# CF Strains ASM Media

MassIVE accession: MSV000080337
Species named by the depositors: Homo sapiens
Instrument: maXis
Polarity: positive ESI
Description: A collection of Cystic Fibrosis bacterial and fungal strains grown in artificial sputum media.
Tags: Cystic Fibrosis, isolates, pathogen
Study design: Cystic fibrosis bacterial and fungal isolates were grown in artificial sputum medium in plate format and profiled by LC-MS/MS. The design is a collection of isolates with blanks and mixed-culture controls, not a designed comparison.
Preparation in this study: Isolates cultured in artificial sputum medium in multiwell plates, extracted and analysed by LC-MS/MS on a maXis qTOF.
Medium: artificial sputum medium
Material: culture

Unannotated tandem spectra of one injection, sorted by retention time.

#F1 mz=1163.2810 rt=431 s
m/z 175.949:93 / 240.132:95 / 242.285:1000 / 243.291:145 / 245.300:121 / 281.029:78 / 285.109:58 / 296.916:89 / 339.291:91 / 385.178:121 / 526.400:121 / 527.198:82 / 580.015:61 / 597.188:82 / 758.561:86 / 864.483:74 / 872.050:82 / 879.869:108 / 908.669:86 / 920.464:84 / 921.996:197 / 923.010:78 / 935.043:119 / 970.395:65 / 985.837:61 / 1051.062:59 / 1110.054:93 / 1161.271:87.

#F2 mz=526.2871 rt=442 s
m/z 95.085:96 / 104.110:233 / 107.091:139 / 130.090:97 / 140.111:89 / 147.116:99 / 167.980:445 / 168.987:111 / 184.073:1000 / 184.118:114 / 185.075:144 / 195.001:92 / 202.113:92 / 248.207:111 / 267.285:89 / 281.202:102 / 302.145:94 / 330.968:114 / 341.306:203 / 353.179:96 / 354.301:99 / 433.196:107 / 443.345:97 / 444.376:104 / 465.238:366 / 466.231:138 / 483.247:173 / 499.328:128.

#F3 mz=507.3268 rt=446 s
m/z 82.947:77 / 124.111:92 / 127.040:111 / 136.054:99 / 149.025:77 / 171.066:91 / 176.992:108 / 184.080:97 / 184.137:77 / 185.077:85 / 234.159:77 / 242.280:83 / 282.981:86 / 294.257:80 / 339.009:78 / 341.326:80 / 342.314:80 / 346.313:89 / 378.996:88 / 384.433:80 / 411.368:99 / 442.174:78 / 461.260:176 / 462.262:83 / 464.494:83 / 497.469:89 / 500.880:77 / 507.327:1000.

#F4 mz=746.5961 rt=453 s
m/z 83.085:90 / 95.089:78 / 125.005:74 / 136.084:88 / 184.075:1000 / 184.175:90 / 185.079:116 / 201.116:64 / 221.144:76 / 231.085:66 / 247.125:72 / 260.918:65 / 267.204:70 / 315.134:92 / 320.233:88 / 339.291:78 / 342.307:73 / 373.175:74 / 424.260:93 / 435.201:70 / 439.245:64 / 528.262:76 / 605.544:168 / 606.540:86 / 606.582:100 / 607.564:69 / 702.886:66 / 744.593:88.

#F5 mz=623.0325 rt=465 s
m/z 68.956:275 / 95.089:417 / 125.068:259 / 146.106:231 / 149.807:275 / 164.929:239 / 176.068:235 / 182.074:223 / 201.114:251 / 263.058:223 / 284.180:227 / 308.931:227 / 327.395:255 / 360.241:247 / 393.966:340 / 455.986:437 / 457.988:239 / 477.986:526 / 484.384:263 / 540.013:858 / 557.010:243 / 558.017:235 / 558.057:247 / 613.115:263 / 620.436:263 / 621.439:263 / 621.478:259 / 623.031:1000.

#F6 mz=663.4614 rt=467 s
m/z 80.950:109 / 132.990:124 / 134.088:101 / 145.053:124 / 156.083:101 / 163.147:126 / 171.097:92 / 184.073:147 / 186.079:98 / 211.133:117 / 224.873:94 / 266.068:96 / 309.861:99 / 315.294:98 / 365.109:111 / 365.139:199 / 366.264:157 / 415.491:111 / 422.387:126 / 495.268:94 / 510.967:113 / 525.410:124 / 549.194:107 / 568.886:96 / 597.280:109 / 649.342:103 / 661.455:124 / 663.467:1000.

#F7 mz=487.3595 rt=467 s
m/z 130.056:95 / 134.021:66 / 139.082:75 / 161.049:60 / 164.924:60 / 175.117:90 / 177.050:109 / 177.106:60 / 180.097:49 / 186.904:49 / 218.037:83 / 242.284:113 / 243.135:75 / 298.868:54 / 299.119:41 / 322.910:67 / 344.329:41 / 362.818:76 / 369.383:46 / 371.767:44 / 373.263:92 / 383.845:46 / 445.274:75 / 449.376:78 / 462.226:44 / 487.358:1000.

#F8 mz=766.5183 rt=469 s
m/z 109.063:140 / 143.087:135 / 151.112:140 / 179.146:133 / 184.074:1000 / 185.077:245 / 187.075:171 / 239.236:147 / 265.248:157 / 277.212:147 / 313.272:135 / 315.266:150 / 350.148:157 / 351.265:131 / 361.271:131 / 440.892:154 / 467.375:268 / 468.378:361 / 491.000:131 / 507.403:221 / 508.411:161 / 553.394:131 / 589.482:292 / 591.491:185 / 623.345:133 / 708.516:157 / 757.576:195 / 763.606:133.

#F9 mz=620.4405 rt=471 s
m/z 97.065:293 / 100.897:288 / 125.996:233 / 160.127:330 / 162.049:237 / 165.001:265 / 165.095:270 / 184.074:1000 / 186.964:242 / 220.940:223 / 273.183:316 / 288.141:256 / 321.241:279 / 345.340:237 / 382.452:228 / 396.943:302 / 406.316:330 / 413.977:367 / 455.994:377 / 477.996:674 / 481.335:237 / 481.387:382 / 481.492:261 / 504.267:261 / 540.006:633 / 558.017:307 / 586.751:261 / 620.444:898.

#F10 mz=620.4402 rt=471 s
m/z 45.906:323 / 95.085:312 / 121.105:453 / 171.108:306 / 184.072:523 / 204.969:388 / 212.180:400 / 225.144:294 / 242.287:682 / 243.163:335 / 248.978:335 / 255.120:288 / 291.233:294 / 293.017:312 / 321.244:553 / 322.286:347 / 341.289:318 / 475.990:418 / 481.394:388 / 540.010:623 / 542.020:359 / 543.729:312 / 558.009:376 / 559.011:294 / 565.846:312 / 603.076:353 / 617.404:323 / 620.442:1000.

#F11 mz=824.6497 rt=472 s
m/z 71.098:81 / 79.056:84 / 125.008:91 / 137.130:76 / 142.951:74 / 146.986:81 / 153.196:72 / 164.011:89 / 184.074:1000 / 185.078:115 / 198.977:73 / 201.131:73 / 226.267:90 / 264.272:69 / 275.105:72 / 314.095:83 / 351.187:96 / 368.303:91 / 465.862:105 / 628.587:69 / 664.470:70 / 686.025:72 / 708.145:69 / 731.327:79 / 768.620:74 / 781.046:79 / 822.034:73 / 822.663:118.

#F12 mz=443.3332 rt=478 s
m/z 82.942:72 / 124.999:62 / 164.932:76 / 174.085:82 / 181.078:72 / 184.072:37 / 184.105:59 / 215.141:62 / 258.938:69 / 283.272:41 / 284.270:41 / 291.064:77 / 310.004:64 / 315.114:92 / 341.319:48 / 350.874:32 / 364.308:62 / 366.006:41 / 372.200:55 / 385.264:48 / 421.746:40 / 440.404:53 / 441.080:32 / 441.381:65 / 441.510:62 / 443.333:1000.

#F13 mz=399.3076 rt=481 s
m/z 95.088:131 / 107.083:75 / 109.111:87 / 122.987:83 / 142.052:76 / 147.119:109 / 153.132:51 / 184.074:110 / 189.076:39 / 195.112:100 / 197.136:78 / 199.112:59 / 203.129:87 / 214.779:104 / 215.073:83 / 217.107:112 / 227.093:56 / 257.149:63 / 262.268:110 / 265.258:88 / 285.827:59 / 296.296:73 / 302.027:75 / 334.118:49 / 343.223:149 / 397.133:76 / 399.307:1000.

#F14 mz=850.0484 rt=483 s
m/z 89.051:125 / 104.111:155 / 133.091:155 / 166.929:155 / 173.152:113 / 177.109:119 / 184.074:1000 / 184.993:125 / 185.078:130 / 189.117:104 / 204.085:123 / 204.130:106 / 221.988:125 / 264.275:106 / 295.226:136 / 378.323:119 / 411.131:130 / 448.143:130 / 551.488:110 / 607.345:142 / 670.592:108 / 673.808:102 / 735.608:130 / 791.364:123 / 792.591:104 / 794.613:106 / 807.993:444 / 809.007:123.

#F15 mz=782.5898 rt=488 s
m/z 85.112:132 / 110.005:142 / 125.001:119 / 133.100:132 / 146.983:210 / 184.074:1000 / 256.818:109 / 337.274:111 / 340.295:93 / 341.304:93 / 344.171:109 / 361.278:158 / 372.734:99 / 420.327:99 / 466.914:103 / 541.067:121 / 550.350:99 / 578.509:89 / 601.510:107 / 606.551:117 / 638.544:123 / 643.592:97 / 662.652:88 / 664.455:99 / 726.547:95 / 734.690:88 / 762.541:109 / 779.515:111.

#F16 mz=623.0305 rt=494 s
m/z 109.102:219 / 114.049:226 / 125.996:241 / 129.067:204 / 153.098:270 / 168.980:193 / 192.021:233 / 242.092:193 / 250.968:222 / 282.126:193 / 282.300:270 / 284.331:204 / 323.011:211 / 327.963:219 / 352.929:230 / 353.960:215 / 366.980:233 / 439.408:196 / 457.997:200 / 477.989:389 / 479.014:233 / 498.783:193 / 499.284:204 / 540.008:1000 / 541.014:204 / 558.011:215 / 620.911:193 / 623.032:652.

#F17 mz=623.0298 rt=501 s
m/z 85.103:214 / 99.997:242 / 107.089:214 / 179.183:251 / 215.155:232 / 218.915:265 / 219.095:223 / 223.994:293 / 289.963:284 / 291.223:247 / 295.124:223 / 310.950:228 / 317.175:307 / 340.280:223 / 353.000:256 / 393.968:349 / 413.973:423 / 437.314:232 / 475.986:279 / 476.993:321 / 477.982:507 / 540.001:1000 / 558.019:358 / 559.044:247 / 602.056:228 / 620.456:265 / 621.416:419 / 623.026:767.

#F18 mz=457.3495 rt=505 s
m/z 95.085:97 / 99.081:107 / 102.091:80 / 154.066:55 / 168.083:107 / 169.106:75 / 172.076:92 / 185.131:68 / 203.066:109 / 223.129:60 / 242.197:78 / 261.130:85 / 275.986:97 / 287.268:70 / 302.988:68 / 320.002:55 / 327.236:77 / 357.236:96 / 368.345:104 / 380.332:96 / 382.353:73 / 402.319:90 / 420.335:65 / 438.354:68 / 439.331:78 / 455.232:72 / 455.304:130 / 457.348:1000.

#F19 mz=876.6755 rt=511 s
m/z 98.982:131 / 138.055:127 / 164.929:144 / 166.916:123 / 184.074:1000 / 187.084:101 / 198.974:103 / 247.256:113 / 277.214:146 / 317.040:138 / 355.233:109 / 355.278:146 / 377.048:109 / 421.195:127 / 425.400:123 / 497.327:105 / 603.528:113 / 618.511:105 / 620.520:109 / 689.635:119 / 690.652:164 / 745.565:125 / 768.591:103 / 776.880:119 / 810.615:123 / 859.522:111 / 860.979:129 / 873.642:117.

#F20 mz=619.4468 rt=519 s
m/z 108.083:524 / 117.091:1000 / 118.096:541 / 175.133:443 / 185.180:410 / 204.090:492 / 204.153:402 / 207.134:500 / 214.104:533 / 215.109:369 / 242.281:517 / 258.819:361 / 291.220:377 / 349.268:467 / 351.381:492 / 364.285:377 / 389.262:402 / 405.243:418 / 457.210:517 / 462.261:484 / 463.056:344 / 477.351:426 / 519.359:418 / 540.000:402 / 542.562:492 / 584.174:369 / 599.420:353 / 617.370:385.

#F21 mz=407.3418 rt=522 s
m/z 86.097:74 / 94.072:100 / 108.093:94 / 125.004:102 / 182.083:165 / 183.087:79 / 184.075:682 / 193.071:59 / 195.090:53 / 234.038:41 / 262.259:44 / 264.152:107 / 264.270:372 / 265.273:74 / 266.269:84 / 286.867:73 / 293.180:49 / 293.228:63 / 347.264:69 / 349.279:48 / 368.392:61 / 371.315:51 / 392.909:74 / 401.315:82 / 404.319:54 / 405.335:56 / 407.342:1000.

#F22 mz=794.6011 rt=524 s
m/z 123.143:85 / 146.981:75 / 151.112:88 / 158.889:100 / 178.907:72 / 184.074:1000 / 185.077:110 / 190.116:89 / 192.001:77 / 242.073:72 / 256.952:99 / 275.970:69 / 306.278:75 / 341.925:68 / 375.278:69 / 484.249:66 / 580.523:88 / 589.559:83 / 605.547:194 / 606.549:211 / 607.554:96 / 612.531:76 / 732.763:77 / 735.526:95 / 735.612:73 / 738.078:68 / 790.621:142 / 794.603:144.

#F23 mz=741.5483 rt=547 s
m/z 95.085:91 / 124.997:88 / 133.100:113 / 141.167:85 / 146.982:86 / 172.196:96 / 176.065:88 / 184.075:1000 / 185.075:237 / 230.986:101 / 234.181:108 / 279.196:93 / 290.261:109 / 337.267:98 / 357.191:123 / 360.769:114 / 362.966:90 / 367.140:88 / 455.346:88 / 471.314:96 / 559.472:114 / 559.503:95 / 599.495:199 / 600.494:134 / 682.476:212 / 683.383:86 / 683.490:232 / 739.510:88.

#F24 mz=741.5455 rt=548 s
m/z 85.104:72 / 107.085:59 / 111.119:59 / 125.000:73 / 146.990:59 / 151.075:61 / 184.075:1000 / 184.896:63 / 185.082:81 / 223.106:68 / 277.216:71 / 284.264:59 / 285.149:60 / 302.138:75 / 339.285:103 / 382.300:95 / 404.206:74 / 460.259:56 / 558.482:78 / 559.493:79 / 560.511:64 / 599.502:269 / 600.506:147 / 603.539:98 / 682.488:102 / 683.482:163 / 737.484:60 / 741.547:166.

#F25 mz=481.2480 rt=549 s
m/z 52.985:132 / 87.046:120 / 95.087:80 / 131.087:75 / 135.119:87 / 143.103:103 / 223.094:87 / 224.069:101 / 230.252:80 / 254.276:133 / 254.301:87 / 258.286:70 / 259.277:123 / 275.077:140 / 293.078:103 / 309.119:120 / 309.158:70 / 326.281:96 / 385.303:79 / 391.186:80 / 405.207:96 / 420.250:82 / 425.184:316 / 427.185:70 / 429.160:85 / 464.526:171 / 478.353:96 / 481.247:1000.

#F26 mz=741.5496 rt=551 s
m/z 104.113:73 / 123.119:82 / 184.074:1000 / 199.056:64 / 245.188:78 / 333.276:72 / 337.280:79 / 338.263:65 / 363.293:81 / 378.203:65 / 381.298:767 / 381.372:77 / 382.298:153 / 385.242:163 / 543.729:71 / 558.486:312 / 559.492:97 / 559.580:79 / 560.486:109 / 599.506:72 / 600.511:127 / 605.333:66 / 682.475:214 / 683.479:139 / 685.166:66 / 698.588:65 / 739.542:71 / 741.544:100.

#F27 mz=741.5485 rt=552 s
m/z 121.101:60 / 146.980:58 / 157.901:67 / 177.114:79 / 184.075:1000 / 185.086:60 / 189.999:75 / 322.821:60 / 332.102:71 / 348.172:65 / 381.295:591 / 382.306:87 / 383.300:94 / 385.233:64 / 531.350:59 / 558.483:135 / 559.488:83 / 560.502:63 / 565.856:65 / 681.420:57 / 682.480:289 / 682.544:67 / 683.480:154 / 684.497:57 / 703.456:56 / 705.609:57 / 738.543:56 / 741.556:158.

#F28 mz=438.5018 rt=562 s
m/z 99.081:113 / 109.100:123 / 142.118:127 / 152.145:85 / 175.046:79 / 183.170:89 / 184.175:119 / 201.142:104 / 206.063:83 / 209.153:106 / 214.264:85 / 214.937:130 / 217.052:62 / 224.239:123 / 280.296:66 / 290.156:110 / 310.306:81 / 326.303:104 / 336.361:70 / 340.310:100 / 366.322:98 / 396.413:72 / 402.216:136 / 419.260:83 / 421.371:81 / 427.403:83 / 436.380:74 / 438.506:1000.

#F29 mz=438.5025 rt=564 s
m/z 109.100:78 / 149.020:87 / 152.982:51 / 156.170:98 / 184.076:155 / 186.985:90 / 201.207:84 / 207.095:54 / 244.933:71 / 253.285:62 / 256.264:101 / 266.175:80 / 270.320:56 / 289.296:69 / 306.904:86 / 308.128:56 / 326.306:107 / 326.356:66 / 336.179:89 / 354.144:50 / 362.172:60 / 363.224:65 / 395.289:74 / 405.384:65 / 406.365:56 / 407.435:48 / 436.396:81 / 438.503:1000.

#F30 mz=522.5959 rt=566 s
m/z 85.117:98 / 89.061:81 / 110.095:67 / 135.112:80 / 149.027:88 / 161.069:65 / 179.109:56 / 203.143:75 / 215.088:56 / 239.018:65 / 240.006:74 / 250.197:60 / 252.270:70 / 254.217:69 / 255.152:74 / 258.062:61 / 270.316:61 / 277.206:56 / 334.759:66 / 355.162:59 / 366.406:76 / 388.329:78 / 393.335:64 / 409.178:66 / 427.461:84 / 447.697:61 / 520.589:95 / 522.594:1000.

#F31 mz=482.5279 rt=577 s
m/z 149.023:180 / 204.147:123 / 226.249:172 / 227.258:152 / 252.128:129 / 254.282:195 / 258.274:121 / 283.282:136 / 288.279:134 / 294.247:123 / 324.366:139 / 325.376:126 / 352.193:123 / 355.270:131 / 389.332:123 / 399.205:162 / 405.415:126 / 421.199:134 / 421.265:123 / 427.296:123 / 435.350:131 / 465.339:131 / 465.523:121 / 466.300:139 / 479.262:121 / 480.511:126 / 480.542:146 / 482.528:1000.

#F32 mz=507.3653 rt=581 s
m/z 109.104:444 / 123.084:312 / 137.011:344 / 179.096:356 / 220.099:300 / 242.850:456 / 256.268:625 / 264.268:337 / 267.123:325 / 283.299:312 / 285.270:337 / 291.210:331 / 312.948:306 / 322.139:325 / 326.327:325 / 334.010:369 / 371.162:381 / 376.242:331 / 427.367:375 / 464.335:312 / 465.364:337 / 469.339:375 / 469.383:406 / 486.412:344 / 504.273:450 / 505.334:506 / 505.408:456 / 507.368:1000.

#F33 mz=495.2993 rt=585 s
m/z 99.919:39 / 109.102:59 / 124.034:49 / 129.112:53 / 184.075:35 / 184.888:40 / 211.199:41 / 213.979:47 / 214.180:41 / 223.159:41 / 245.070:34 / 245.232:40 / 254.282:42 / 267.253:43 / 270.316:42 / 271.320:35 / 305.127:37 / 318.785:60 / 325.803:55 / 331.030:52 / 336.302:37 / 362.205:44 / 377.403:35 / 378.338:44 / 426.816:47 / 493.222:38 / 493.539:37 / 495.300:1000.

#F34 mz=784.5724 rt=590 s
m/z 117.092:86 / 175.132:75 / 184.074:1000 / 185.073:57 / 186.124:55 / 215.143:72 / 233.174:56 / 273.187:52 / 291.216:43 / 337.280:43 / 641.591:48 / 723.500:66 / 782.563:153 / 784.574:60.

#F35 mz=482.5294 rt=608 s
m/z 85.103:158 / 105.069:134 / 120.083:194 / 123.042:183 / 196.869:134 / 216.122:139 / 225.165:164 / 226.255:418 / 231.252:131 / 240.265:180 / 242.281:128 / 244.231:169 / 254.285:481 / 254.847:115 / 255.285:148 / 256.257:175 / 258.272:156 / 280.742:137 / 282.315:145 / 283.263:199 / 286.304:142 / 310.344:148 / 441.296:199 / 441.356:117 / 464.527:219 / 471.043:161 / 480.529:137 / 482.528:1000.

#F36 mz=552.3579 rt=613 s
m/z 108.106:163 / 124.114:146 / 131.965:201 / 136.066:152 / 156.103:221 / 176.961:186 / 184.885:149 / 205.197:172 / 221.162:195 / 252.270:289 / 264.265:584 / 265.271:229 / 278.280:275 / 282.279:350 / 283.261:596 / 296.260:192 / 297.266:226 / 298.287:206 / 313.197:158 / 313.289:278 / 324.244:149 / 326.758:189 / 398.961:172 / 419.244:178 / 420.250:166 / 511.008:152 / 550.626:1000 / 552.354:542.

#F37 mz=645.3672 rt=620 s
m/z 97.102:139 / 116.090:164 / 126.059:115 / 166.090:135 / 195.035:128 / 205.111:171 / 230.256:126 / 239.227:115 / 264.259:142 / 283.260:106 / 307.100:126 / 308.100:115 / 333.248:124 / 363.167:139 / 363.395:139 / 364.177:164 / 413.291:119 / 431.259:119 / 529.250:142 / 553.479:112 / 587.552:184 / 587.586:110 / 588.506:130 / 642.361:151 / 642.439:155 / 643.475:137 / 643.543:112 / 645.367:1000.

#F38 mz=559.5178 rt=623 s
m/z 87.045:119 / 123.117:102 / 156.941:93 / 184.070:100 / 213.113:80 / 307.103:83 / 317.129:81 / 333.146:112 / 349.153:117 / 352.242:85 / 363.175:237 / 373.203:80 / 397.367:110 / 401.953:121 / 416.339:91 / 419.236:182 / 420.230:93 / 421.224:81 / 426.298:85 / 430.256:127 / 432.948:95 / 485.317:136 / 501.422:100 / 515.324:172 / 532.759:85 / 545.349:99 / 556.575:91 / 559.516:1000.

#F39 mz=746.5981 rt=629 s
m/z 56.901:91 / 87.046:107 / 115.075:105 / 117.092:105 / 125.008:127 / 125.137:94 / 157.123:107 / 171.123:82 / 180.148:91 / 184.075:1000 / 185.078:91 / 186.082:114 / 200.100:102 / 314.240:123 / 363.167:114 / 371.258:116 / 385.286:94 / 386.271:80 / 407.178:80 / 425.412:86 / 441.297:91 / 503.326:100 / 506.439:86 / 588.231:94 / 605.551:166 / 607.552:98 / 742.616:94 / 743.502:98.

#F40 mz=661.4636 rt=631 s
m/z 110.108:108 / 133.085:85 / 195.097:120 / 242.281:89 / 251.050:96 / 257.216:84 / 264.273:91 / 267.289:84 / 272.231:96 / 405.219:219 / 406.224:99 / 419.235:103 / 420.247:111 / 424.253:118 / 450.498:84 / 462.436:89 / 467.375:87 / 468.419:92 / 485.133:115 / 486.333:82 / 489.358:314 / 489.404:109 / 490.364:118 / 493.364:96 / 509.445:84 / 528.898:103 / 571.459:125 / 661.465:1000.

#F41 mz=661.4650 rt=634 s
m/z 87.046:63 / 132.102:62 / 137.178:47 / 155.112:45 / 165.960:48 / 185.185:62 / 196.102:59 / 209.159:53 / 280.263:47 / 284.180:46 / 284.294:55 / 321.297:47 / 349.193:46 / 383.243:74 / 384.238:60 / 405.223:202 / 406.233:45 / 425.379:43 / 428.126:44 / 467.378:46 / 478.883:53 / 489.359:235 / 490.354:98 / 509.440:50 / 547.416:49 / 576.597:55 / 659.341:62 / 661.464:1000.

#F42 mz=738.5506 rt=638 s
m/z 86.099:46 / 117.090:38 / 135.114:49 / 136.110:29 / 149.134:28 / 157.123:29 / 177.117:38 / 184.074:455 / 185.076:63 / 305.291:29 / 313.314:36 / 331.262:33 / 384.336:34 / 436.280:29 / 543.521:29 / 584.472:31 / 586.434:27 / 599.496:58 / 600.512:42 / 616.501:31 / 642.937:34 / 645.374:29 / 677.125:28 / 686.536:36 / 731.258:31 / 735.448:137 / 736.452:70 / 738.547:1000.

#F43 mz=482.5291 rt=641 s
m/z 86.059:92 / 203.177:113 / 225.067:105 / 226.258:101 / 230.249:92 / 242.209:109 / 242.287:129 / 254.285:146 / 256.262:115 / 258.274:123 / 275.112:113 / 282.316:131 / 283.269:97 / 283.323:105 / 286.305:121 / 287.332:103 / 333.149:271 / 336.127:96 / 337.364:97 / 352.388:111 / 360.290:117 / 407.251:146 / 424.081:94 / 464.518:205 / 465.540:109 / 479.445:113 / 480.513:96 / 482.529:1000.

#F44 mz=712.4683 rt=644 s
m/z 85.108:162 / 252.271:274 / 261.172:162 / 264.269:1000 / 272.256:177 / 282.285:222 / 316.223:162 / 321.159:160 / 402.289:207 / 472.290:197 / 497.273:185 / 497.303:182 / 506.489:190 / 509.248:160 / 518.493:389 / 520.521:262 / 535.293:257 / 536.504:212 / 569.308:165 / 575.499:239 / 591.357:529 / 592.359:327 / 647.421:511 / 648.426:342 / 669.400:204 / 702.398:441 / 709.453:162 / 710.753:197.

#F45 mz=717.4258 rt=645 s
m/z 184.075:213 / 252.265:107 / 253.268:118 / 264.270:780 / 265.272:390 / 272.261:109 / 282.284:114 / 416.305:240 / 441.213:159 / 442.224:118 / 497.278:366 / 507.488:143 / 518.488:302 / 519.496:169 / 519.529:147 / 520.500:123 / 536.504:278 / 537.507:123 / 575.503:110 / 576.496:118 / 669.403:1000 / 670.411:610 / 671.413:199 / 688.417:160 / 698.556:141 / 702.402:752 / 703.404:350 / 717.427:578.

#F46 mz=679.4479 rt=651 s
m/z 87.057:160 / 151.112:177 / 163.147:195 / 258.279:131 / 330.763:147 / 370.285:168 / 439.214:134 / 439.258:152 / 493.252:377 / 496.262:177 / 549.311:1000 / 550.312:578 / 551.332:238 / 553.324:160 / 561.335:139 / 571.041:139 / 605.375:607 / 606.381:625 / 607.384:289 / 607.448:147 / 610.705:160 / 615.499:136 / 661.442:759 / 662.444:235 / 663.435:377 / 676.522:171 / 677.406:695 / 679.446:374.

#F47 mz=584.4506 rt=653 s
m/z 100.082:340 / 121.065:236 / 123.125:403 / 124.110:387 / 177.135:325 / 190.901:241 / 210.048:278 / 239.119:278 / 242.138:550 / 254.279:246 / 257.162:230 / 265.034:241 / 274.162:230 / 282.279:283 / 285.075:230 / 299.239:246 / 300.296:283 / 311.296:1000 / 312.293:492 / 324.778:241 / 326.334:377 / 384.349:267 / 493.562:278 / 495.578:335 / 530.837:262 / 559.349:314 / 581.280:257 / 582.363:283.

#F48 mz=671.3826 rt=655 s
m/z 87.048:134 / 99.118:95 / 227.132:95 / 233.190:112 / 265.251:80 / 312.304:117 / 321.262:88 / 331.193:84 / 375.259:89 / 471.353:97 / 496.397:69 / 500.346:123 / 503.455:76 / 540.240:89 / 547.286:91 / 553.380:73 / 575.429:76 / 605.470:76 / 611.383:123 / 623.564:110 / 632.976:84 / 646.561:69 / 663.215:69 / 667.492:95 / 667.646:84 / 669.334:84 / 669.462:121 / 671.385:1000.

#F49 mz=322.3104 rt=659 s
m/z 84.048:84 / 97.055:219 / 110.061:137 / 124.078:112 / 163.094:105 / 201.921:49 / 213.895:65 / 219.881:51 / 223.094:77 / 235.205:46 / 238.119:70 / 263.961:96 / 269.183:86 / 273.197:114 / 279.156:47 / 285.193:47 / 319.132:84 / 322.310:1000.

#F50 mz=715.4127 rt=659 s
m/z 145.082:159 / 164.004:150 / 184.110:108 / 200.126:122 / 215.144:105 / 242.922:141 / 306.281:136 / 356.887:105 / 381.302:124 / 400.213:110 / 404.000:176 / 413.286:105 / 416.465:166 / 556.955:112 / 575.502:410 / 576.508:211 / 588.513:124 / 632.402:141 / 647.417:220 / 648.432:131 / 649.429:157 / 650.434:122 / 669.402:1000 / 670.406:501 / 670.485:180 / 671.402:145 / 672.282:122 / 713.372:119.

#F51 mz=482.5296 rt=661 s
m/z 124.109:126 / 128.143:148 / 142.122:620 / 146.034:132 / 174.145:122 / 223.136:124 / 226.216:295 / 230.256:120 / 243.241:159 / 254.279:344 / 256.269:116 / 258.277:226 / 268.312:134 / 282.283:246 / 282.315:246 / 283.256:124 / 283.313:287 / 284.294:126 / 286.312:146 / 306.201:159 / 311.297:256 / 312.294:195 / 389.187:116 / 411.163:146 / 464.513:179 / 468.483:118 / 480.517:118 / 482.529:1000.
